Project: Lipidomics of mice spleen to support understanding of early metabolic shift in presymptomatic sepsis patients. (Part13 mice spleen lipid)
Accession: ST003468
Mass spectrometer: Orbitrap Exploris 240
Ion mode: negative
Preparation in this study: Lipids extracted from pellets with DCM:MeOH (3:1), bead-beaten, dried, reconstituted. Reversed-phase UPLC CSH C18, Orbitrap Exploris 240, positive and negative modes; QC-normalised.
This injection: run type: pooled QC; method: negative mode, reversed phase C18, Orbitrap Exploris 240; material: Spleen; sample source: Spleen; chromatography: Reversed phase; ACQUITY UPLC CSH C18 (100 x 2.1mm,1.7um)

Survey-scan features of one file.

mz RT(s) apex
963.269 754 2.4e5
985.617 754 2.0e5
965.267 754 2.0e5
832.607 754 1.8e6
1064.187 754 1.1e6
752.559 754 1.0e6
1034.098 754 8.2e5
1007.235 754 3.7e5
1104.139 754 2.8e5
1070.205 754 2.7e5
1161.054 754 2.3e5
1025.161 755 1.4e6
923.646 755 3.8e5
964.270 756 2.0e5
1063.135 756 2.0e5
1139.153 756 3.1e5
900.594 757 1.9e5
1163.052 758 2.1e5
1041.090 758 1.9e5
1160.053 758 1.9e5
829.643 759 2.3e5
1052.172 761 3.2e5
778.574 761 2.4e5
1051.175 762 2.8e5
1062.066 762 3.7e5
1070.093 762 2.5e5
1060.066 763 2.7e5
1053.170 764 3.7e5
1064.067 764 2.1e5
1061.068 765 2.4e5
1092.058 766 1.7e6
1096.053 766 4.2e5
1090.060 766 1.2e6
1029.193 767 1.3e6
1017.196 767 3.2e5
1105.083 768 6.1e5
1093.058 768 1.3e6
1091.060 768 1.2e6
1028.192 769 1.4e6
1084.167 769 9.8e5
1095.055 769 7.2e5
1024.178 769 2.6e5
1032.188 769 4.4e5
897.152 769 2.0e5
924.528 771 2.1e5
207.837 771 4.6e5
862.557 772 3.5e5
205.840 774 4.7e5
257.819 775 1.9e5
610.541 780 5.8e5
1116.138 781 2.3e5
1092.058 783 1.8e6
1055.091 783 2.7e5
1137.067 783 2.2e5
1110.118 783 1.0e6
1037.194 783 3.1e5
1090.060 784 1.4e6
1024.178 784 2.7e5
1128.035 784 2.1e5
1152.021 785 7.9e5
1088.152 785 5.6e5
1150.021 785 5.3e5
805.105 785 4.3e5
718.539 785 3.0e5
1242.074 785 2.0e5
1170.082 785 1.9e5
1063.137 785 1.1e6
1061.139 785 8.9e5
1162.052 785 6.6e5
1160.052 785 5.2e5
1144.145 785 4.5e5
728.559 785 3.4e5
1127.172 785 2.7e5
859.625 787 2.5e5
1250.106 787 2.5e5
1230.205 787 5.9e5
1180.207 787 4.0e5
1233.193 787 3.7e5
1151.189 787 3.5e5
1156.187 787 2.9e5
1252.103 787 2.9e5
752.340 787 2.2e5
754.338 787 2.2e5
1097.207 788 2.4e5
1121.208 788 2.1e5
1349.137 788 2.1e5
1099.196 788 2.0e5
1235.142 789 5.4e5
1292.166 789 3.0e5
1179.127 789 1.8e6
1178.123 789 1.4e6
1193.159 789 8.4e5
1213.153 789 3.1e5
684.174 789 3.0e5
868.646 789 2.9e5
1236.144 790 9.2e5
776.559 790 7.4e5
1147.094 790 4.3e5
288.936 790 2.9e5
1179.182 790 1.1e6
1216.100 790 8.4e5
1239.144 790 7.2e5
1145.092 790 4.4e5
878.216 791 7.9e5
1124.269 791 7.7e5
201.071 791 7.6e5
877.214 791 7.2e5
227.493 791 6.1e5
805.195 791 4.9e5
275.322 791 4.6e5
274.822 791 4.2e5
339.200 791 3.7e5
1101.111 792 1.6e6
800.625 792 1.3e6
203.074 792 1.2e6
803.197 792 8.1e5
752.559 792 7.3e5
1133.249 792 7.3e5
1213.260 792 6.4e5
858.623 792 5.4e5
1211.264 792 4.9e5
275.072 792 3.7e5
953.121 792 1.4e6
981.117 792 9.6e5
1238.143 792 8.4e5
938.110 792 6.6e5
923.151 792 4.7e5
1220.105 792 3.5e5
935.113 793 1.6e6
1173.234 793 1.6e6
812.541 793 1.3e6
1163.215 793 1.2e6
1185.123 793 6.7e5
1198.188 794 1.1e6
1222.185 794 8.4e5
1192.159 794 1.4e6
1224.184 794 5.3e5
1011.136 794 2.2e5
991.204 795 3.1e5
997.077 795 2.0e5
1381.858 796 6.8e5
662.573 796 5.5e5
764.559 796 4.3e5
1203.126 796 2.9e5
778.575 796 1.6e6
1289.171 796 8.7e5
1202.120 796 2.4e5
1355.839 796 2.2e5
843.661 797 6.0e5
1212.157 797 5.8e5
1240.166 797 4.6e5
440.888 797 2.1e5
1199.119 797 1.9e5
1292.169 798 8.8e5
1223.184 798 8.1e5
817.645 798 7.2e5
1221.185 798 7.1e5
794.570 798 5.9e5
1172.085 798 2.7e5
1368.185 798 2.4e5
1226.177 798 2.3e5
971.190 798 1.6e6
1031.185 798 9.2e5
857.675 798 7.6e5
949.163 798 7.4e5
820.584 798 5.8e5
881.139 798 4.2e5
1057.225 798 4.1e5
1007.166 798 3.7e5
1039.211 798 3.2e5
885.632 798 2.5e5
210.950 798 2.2e5
371.066 798 2.1e5
1034.183 798 1.9e5
206.973 799 9.9e5
770.570 799 8.2e5
1213.155 799 6.9e5
842.627 799 6.8e5
920.642 799 4.8e5
1042.198 799 2.9e5
869.647 800 4.4e5
844.625 800 2.5e5
1216.154 800 2.2e5
1291.169 800 1.1e6
493.241 800 2.2e5
1098.207 801 4.1e5
1145.093 801 2.3e5
219.845 801 2.1e5
1044.181 801 2.0e5
678.558 801 2.0e5
1234.195 802 6.2e5
688.588 802 5.0e5
1211.155 802 4.6e5
235.926 802 3.9e5
1100.193 802 3.4e5
1241.168 802 2.8e5
818.157 802 2.0e5
1239.167 802 4.5e5
1251.103 802 4.1e5
1312.071 802 2.9e5
